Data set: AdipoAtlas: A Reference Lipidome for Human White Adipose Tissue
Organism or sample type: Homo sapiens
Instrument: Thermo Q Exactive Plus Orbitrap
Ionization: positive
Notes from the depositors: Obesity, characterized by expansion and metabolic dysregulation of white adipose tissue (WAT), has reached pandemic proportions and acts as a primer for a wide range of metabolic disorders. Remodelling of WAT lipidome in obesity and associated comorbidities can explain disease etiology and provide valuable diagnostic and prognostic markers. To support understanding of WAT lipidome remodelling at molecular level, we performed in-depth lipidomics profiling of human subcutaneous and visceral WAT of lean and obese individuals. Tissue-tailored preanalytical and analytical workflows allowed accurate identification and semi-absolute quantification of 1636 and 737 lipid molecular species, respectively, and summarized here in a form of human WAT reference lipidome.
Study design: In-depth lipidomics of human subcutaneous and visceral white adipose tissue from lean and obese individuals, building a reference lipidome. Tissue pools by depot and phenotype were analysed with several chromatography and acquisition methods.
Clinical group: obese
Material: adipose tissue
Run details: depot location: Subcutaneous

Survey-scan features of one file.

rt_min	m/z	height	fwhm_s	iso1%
19.88	102.128	7.7e7	2	7
19.88	216.085	1.2e7	5	-
19.88	846.720	2.0e6	3	-
19.90	782.723	4.1e6	13	-
19.90	846.795	3.6e6	6	58
19.91	867.683	9.8e6	26	-
19.92	875.788	2.0e6	6	-
19.93	853.716	5.8e6	20	-
19.93	846.797	4.8e6	4	-
19.98	851.709	2.9e7	21	58
19.98	216.085	1.1e7	4	-
19.98	868.687	4.8e6	31	42
19.98	100.076	4.6e6	10	-
19.98	211.686	2.3e6	6	-
19.99	102.128	6.2e7	5	-
20.01	846.809	2.2e6	19	62
20.03	211.686	2.1e6	10	21
20.05	846.720	2.7e6	8	-
20.06	158.027	2.0e7	6	-
20.06	908.769	2.3e6	18	-
20.08	216.085	1.2e7	7	-
20.08	872.813	2.2e6	7	73
20.10	158.027	2.0e7	2	-
20.11	198.185	9.9e6	5	-
20.11	872.734	2.3e6	8	70
20.11	846.797	3.4e6	6	62
20.11	872.814	3.3e6	6	62
20.12	103.132	5.0e6	3	-
20.12	144.982	5.0e6	18	-
20.14	141.000	6.9e6	18	-
20.14	100.076	3.9e6	3	-
20.14	102.530	3.2e6	11	-
20.16	924.792	1.7e7	27	-
20.16	103.132	5.6e6	4	-
20.17	871.757	5.2e6	16	-
20.17	100.076	4.1e6	2	-
20.19	870.754	8.3e6	15	-
20.20	100.076	4.2e6	6	-
20.20	872.814	3.3e6	6	60
20.20	846.797	2.6e6	5	72
20.20	214.095	2.2e6	10	-
20.21	102.128	7.8e7	3	-
20.21	102.642	2.2e6	25	-
20.22	922.785	7.7e7	26	64
20.22	102.530	3.6e6	8	-
20.22	928.743	2.7e6	22	-
20.23	141.000	6.8e6	4	-
20.23	925.795	4.5e6	25	-
20.26	102.128	8.7e7	4	-
20.26	215.089	2.1e6	3	-
20.27	158.027	2.5e7	17	-
20.27	141.000	8.6e6	3	-
20.27	214.084	2.0e6	18	-
20.28	948.801	1.7e7	14	68
20.28	902.728	2.6e6	11	-
20.29	144.982	5.9e6	7	-
20.30	103.131	6.9e6	7	-
20.30	927.740	4.1e6	22	-
20.32	198.185	1.2e7	9	-
20.33	141.000	7.1e6	3	-
20.33	144.982	5.5e6	2	-
20.34	102.128	9.5e7	9	-
20.34	216.085	1.4e7	25	-
20.35	782.723	1.2e7	11	60
20.37	900.802	2.5e6	19	-
20.38	198.185	1.1e7	4	-
20.38	894.703	5.6e6	53	-
20.38	872.810	2.8e6	12	-
20.39	214.084	2.4e6	10	-
20.40	102.128	8.2e7	3	7
20.40	141.000	7.1e6	5	-
20.40	215.089	2.2e6	13	-
20.43	895.707	2.0e6	27	-
20.43	893.699	9.0e6	53	-
20.45	808.738	4.6e7	16	55
20.46	877.725	2.7e7	53	60
20.47	214.095	2.0e6	5	-
20.48	872.734	2.9e6	8	66
20.49	214.084	2.0e6	11	-
20.55	100.087	3.8e6	5	-
20.55	898.831	2.2e6	8	77
20.57	100.076	4.3e6	13	-
20.57	100.087	4.0e6	10	-
20.58	102.128	7.1e7	5	8
20.58	903.741	1.7e7	40	-
20.58	905.747	3.8e6	36	-
20.59	231.116	6.7e6	14	-
20.60	141.000	7.0e6	6	-
20.61	834.754	8.5e7	17	57
20.61	872.814	2.9e6	4	65
20.62	215.089	2.5e6	4	-
20.66	102.128	7.1e7	3	-
20.68	198.185	1.1e7	6	-
20.68	872.814	3.6e6	6	63
20.70	215.089	2.1e6	6	-
20.71	144.982	4.8e6	24	6
20.71	872.734	2.7e6	15	47
20.72	103.132	5.6e6	5	-
20.76	911.788	3.8e6	29	34
20.78	198.185	1.2e7	5	-
20.79	141.000	6.6e6	4	-
20.80	102.128	8.4e7	10	7
20.81	100.087	3.5e6	19	-
20.83	102.128	8.7e7	2	-
20.84	215.089	2.2e6	7	-
20.87	102.128	9.3e7	3	-
20.88	904.744	1.1e7	36	-
20.89	920.718	3.7e6	24	-
20.90	100.076	5.0e6	5	-
20.91	214.085	2.1e6	9	-
20.92	141.000	7.3e6	8	-
20.92	919.715	5.4e6	39	-
20.93	102.128	1.0e8	3	8
20.93	839.710	2.9e6	15	56
20.94	910.785	5.3e6	31	-
20.96	214.085	2.2e6	9	-
20.98	936.801	2.3e6	26	-
20.99	215.089	2.0e6	5	-
21.00	141.000	7.1e6	2	-
21.00	158.027	2.4e7	28	-
21.01	231.116	8.1e6	18	-
21.01	102.530	3.1e6	6	31
21.03	102.128	9.6e7	3	0
21.03	102.642	2.4e6	4	-
21.04	881.699	2.1e6	22	-
21.05	102.128	9.8e7	3	7
21.05	896.770	2.8e7	14	-
21.05	865.725	6.9e6	17	60
21.05	144.982	6.2e6	18	-
21.06	198.185	1.3e7	17	-
21.06	901.725	2.1e6	14	71
21.07	100.076	4.2e6	7	-
21.07	102.128	9.2e7	2	-
21.07	897.773	1.7e7	13	-
21.07	215.089	2.3e6	9	-
21.08	863.780	5.2e6	17	-
21.08	146.980	2.9e6	48	-
21.10	102.128	9.7e7	3	8
21.11	100.076	4.1e6	3	-
21.12	923.789	9.3e7	15	-
21.12	102.642	4.3e6	6	15
21.12	102.754	3.1e6	11	-
21.12	102.753	2.4e6	16	-
21.12	102.866	2.0e6	23	-
21.14	102.530	6.6e6	8	-
21.15	198.185	1.2e7	4	-
21.15	102.642	4.3e6	8	-
21.15	943.715	3.6e6	20	69
21.16	102.128	1.0e8	6	-
21.16	887.789	3.1e7	18	31
21.16	949.804	2.1e7	17	36
21.16	928.744	6.5e6	19	-
21.16	144.982	5.7e6	3	-
21.16	875.787	4.1e6	8	-
21.17	102.530	6.6e6	7	-
21.17	100.076	4.2e6	5	-
21.18	102.128	9.7e7	2	-
21.19	886.786	5.1e7	18	-
21.19	948.801	3.2e7	17	-
21.19	927.741	1.0e7	18	-
21.20	953.756	2.5e6	17	-
21.20	102.754	2.8e6	6	-
21.20	215.089	2.2e6	6	-
21.21	141.000	6.9e6	3	-
21.21	891.741	3.2e6	18	-
21.21	214.085	2.2e6	15	-
21.24	102.128	1.0e8	2	-
21.25	198.185	1.3e7	6	-
21.26	144.982	6.5e6	6	-
21.26	100.076	4.8e6	12	-
21.28	159.011	2.3e6	33	7
21.29	102.128	1.1e8	3	-
21.32	945.731	2.3e6	12	74
21.32	929.757	6.0e6	21	67
21.32	102.754	2.9e6	5	-
21.32	974.817	2.6e6	19	66
21.33	149.023	2.1e6	39	-
21.34	198.185	1.4e7	11	-
21.36	158.027	2.3e7	3	-
21.36	216.085	1.5e7	58	-
21.36	231.116	8.3e6	23	-
21.37	215.089	2.3e6	8	-
21.38	144.982	7.3e6	7	-
21.38	103.956	2.1e6	16	-
21.39	214.084	2.3e6	11	-
21.40	817.668	3.1e6	7	48
21.41	801.694	7.5e6	9	57
21.42	144.982	6.9e6	13	7
21.43	100.076	4.1e6	27	-
21.45	231.116	6.7e6	7	-
21.45	843.683	6.5e6	11	61
21.48	102.128	5.6e7	3	-
21.48	827.709	2.0e7	13	57
21.48	523.472	7.9e6	12	36
21.48	822.794	4.9e6	5	51
21.50	825.764	3.7e7	12	16
21.50	141.000	7.2e6	11	-
21.51	822.806	2.3e6	11	61
21.52	216.085	1.1e7	18	-
21.52	848.812	2.4e6	3	-
21.53	823.717	2.8e6	15	-
21.53	205.686	2.6e6	12	-
21.54	550.491	3.1e6	22	-
21.56	158.027	1.8e7	2	-
21.56	822.795	6.5e6	6	58
21.57	848.812	4.5e6	3	48
21.58	822.713	4.6e6	6	-
21.60	549.488	8.4e6	23	-
21.60	212.190	2.9e6	5	-
21.64	854.728	1.3e7	29	35
21.64	869.699	5.1e6	31	-
21.64	848.715	3.7e6	8	-
21.64	848.837	2.0e6	17	-
21.66	212.190	3.7e6	4	21
21.67	870.702	3.2e6	30	-
21.68	853.725	2.2e7	30	-
21.68	577.519	2.7e6	28	-
21.68	212.441	2.1e6	20	-
21.69	874.827	2.0e6	4	-
21.71	822.795	2.0e6	7	-
21.72	158.027	2.0e7	19	-
21.74	575.503	4.9e6	31	-
21.74	874.829	3.1e6	5	-
21.76	102.128	2.1e7	2	-
21.76	874.843	2.1e6	13	-
21.78	576.506	2.1e6	30	-
21.79	102.754	5.1e6	9	-
21.79	212.190	2.4e6	17	-
21.80	875.833	2.6e6	8	-
21.85	102.754	7.3e6	4	-
21.85	102.866	4.5e6	7	-
21.85	102.753	2.7e6	3	-
21.87	929.756	5.7e6	12	55
21.90	102.128	3.8e7	8	-
21.90	158.027	2.0e7	4	-
21.90	141.000	6.3e6	18	-
21.94	950.817	2.6e7	12	74
21.96	102.128	4.6e7	4	7
21.96	216.085	1.2e7	10	-
22.00	141.000	6.5e6	5	12
22.01	849.816	2.4e6	7	-
22.02	216.085	1.1e7	3	-
22.03	849.816	2.0e6	3	-
22.05	810.754	4.7e6	15	-
22.05	218.694	3.1e6	6	-
22.08	874.829	7.3e6	8	74
22.08	879.799	2.2e6	16	-
22.09	158.027	1.5e7	7	-
22.09	896.718	4.4e6	41	-
22.09	880.744	1.7e7	35	33
22.09	874.843	4.8e6	14	-
22.09	218.694	4.1e6	3	20
22.10	875.753	3.8e6	14	-
22.10	857.760	2.3e6	4	-
22.11	100.087	4.2e6	2	-
22.12	879.741	2.9e7	35	-
22.12	875.744	6.4e6	18	-
22.12	218.945	2.6e6	8	-
22.13	218.694	4.4e6	6	-
22.14	100.199	1.2e7	7	-
22.14	100.198	4.4e6	4	-
22.17	100.087	3.3e7	9	-
22.17	100.087	1.3e7	5	-
22.18	874.741	1.0e7	22	-
22.18	875.846	2.5e6	21	-
22.20	100.311	6.2e6	5	-
22.21	601.519	3.8e6	14	-
22.22	100.199	2.3e7	4	-
22.22	218.694	3.3e6	4	-
22.22	158.027	1.6e7	3	-
22.22	100.310	7.2e6	3	-
22.22	900.755	4.9e6	21	56
22.25	100.088	3.9e7	10	-
22.25	100.199	2.5e7	7	-
22.25	602.522	2.2e6	19	-
22.25	225.198	2.1e6	8	-
22.26	158.027	1.7e7	3	-
22.27	907.763	4.1e6	36	-
22.28	100.199	2.4e7	5	-
22.28	874.749	2.9e6	6	-
22.28	900.763	2.8e6	15	-
22.28	874.829	5.7e6	5	63
22.28	900.847	3.9e6	4	-
22.35	100.199	1.9e7	9	-
22.35	906.760	1.0e7	60	-
22.35	874.829	5.1e6	5	-
22.35	900.846	3.4e6	5	-
22.36	102.128	3.5e7	8	-
22.37	100.088	2.9e7	6	-
22.37	216.085	1.1e7	6	-
22.39	102.128	4.0e7	2	8
22.40	159.011	2.4e6	21	-
22.41	102.128	4.5e7	2	7
22.44	158.027	2.2e7	6	-
22.45	141.000	6.4e6	15	-
22.45	898.785	4.0e6	16	-
22.47	102.128	5.3e7	4	-
22.47	100.088	2.3e7	12	-
22.47	901.850	2.0e6	4	-
22.47	158.027	2.0e7	3	-
22.47	100.199	1.5e7	21	-
22.47	895.714	5.9e6	46	-
22.48	100.076	4.0e6	23	13
22.48	899.789	2.6e6	17	-
22.49	950.817	1.2e7	17	66
22.52	102.128	6.7e7	4	-
22.52	215.089	2.3e6	25	-
22.53	952.823	3.1e6	16	-
22.54	231.116	7.7e6	75	-
22.57	141.000	7.8e6	4	-
22.57	103.132	5.9e6	10	-
22.58	810.754	2.2e7	12	51
22.59	905.756	1.7e7	60	-
22.59	100.076	3.7e6	5	-
22.60	102.128	7.1e7	5	-
22.61	141.000	6.6e6	5	-
22.61	921.730	5.4e6	57	-
22.62	215.089	2.2e6	5	-
22.62	214.084	2.0e6	9	-
22.63	102.128	7.3e7	3	-
22.63	216.085	1.3e7	14	-
22.64	839.779	5.2e6	13	18
22.65	100.088	1.9e7	9	-
22.65	100.076	4.5e6	3	-
22.65	841.725	3.9e6	17	62
22.65	860.770	2.7e6	13	61
22.68	102.128	7.1e7	3	0
22.68	102.978	4.9e6	6	-
22.69	100.076	4.2e6	3	-
22.71	144.982	4.9e6	17	-
22.72	158.027	2.3e7	5	-
22.72	214.084	2.1e6	8	-
22.73	102.128	6.8e7	3	-
22.73	103.090	4.0e6	6	-
22.73	927.820	8.7e7	19	35
22.74	867.741	9.5e6	30	-
22.74	886.785	2.9e6	15	-
22.75	102.128	8.1e7	4	-
22.75	102.978	6.4e6	5	-
22.75	102.977	2.4e6	5	13
22.76	100.311	2.6e6	14	-
22.78	100.088	1.2e7	7	-
22.78	141.000	7.1e6	5	-
22.78	215.089	2.1e6	8	-
22.79	102.978	6.0e6	7	-
22.79	102.128	7.9e7	3	-
22.79	144.982	5.5e6	3	-
22.79	868.744	5.5e6	30	-
22.79	100.087	4.8e6	3	-
22.80	146.980	2.8e6	32	-
22.80	102.977	2.3e6	4	11
22.81	912.801	3.0e6	23	79
22.81	883.715	2.7e6	32	-
22.83	141.000	7.1e6	6	-
22.84	102.128	8.7e7	4	-
22.88	100.198	2.1e6	4	-
22.92	103.132	7.8e6	6	-
22.92	144.982	6.2e6	8	-
22.92	100.076	3.9e6	2	-
22.92	214.084	2.1e6	7	-
22.92	938.817	2.8e6	17	74
22.93	141.000	7.7e6	3	-
22.93	100.198	2.0e6	11	-
22.95	102.978	3.2e6	4	-
22.97	215.089	2.4e6	9	-
22.98	102.128	1.0e8	3	-
22.98	158.027	2.6e7	28	-
22.98	149.023	2.1e6	18	-
22.98	214.084	2.0e6	7	-
22.99	100.076	4.5e6	3	-
22.99	922.734	3.0e6	59	-
23.01	198.185	1.4e7	51	-
23.01	141.000	7.6e6	8	-
23.01	144.982	7.4e6	17	-
23.01	214.084	2.3e6	10	-
23.02	102.128	1.1e8	3	-
23.05	214.095	2.2e6	18	-
23.07	100.088	5.0e6	15	-
23.07	214.085	2.0e6	6	-
23.08	100.076	4.6e6	11	-
23.08	159.011	2.3e6	31	-
23.10	146.980	3.3e6	30	-
23.11	102.128	1.1e8	5	-
23.11	100.199	2.8e6	11	-
23.13	214.095	2.2e6	18	-
23.17	103.090	3.7e6	3	-
23.18	894.760	3.9e6	47	-
23.18	149.023	2.1e6	7	-
23.18	102.128	1.1e8	4	-
23.20	215.089	2.5e6	18	9
23.21	102.978	8.4e6	6	-
23.21	102.977	3.4e6	5	11
23.21	909.730	2.2e6	46	-
23.22	825.773	5.4e6	13	30
23.23	931.772	1.4e7	24	71
23.23	103.090	5.7e6	5	-
23.24	947.746	5.0e6	24	-
23.24	102.978	8.9e6	10	-
23.25	214.085	2.1e6	8	-
23.25	976.833	2.0e6	18	-
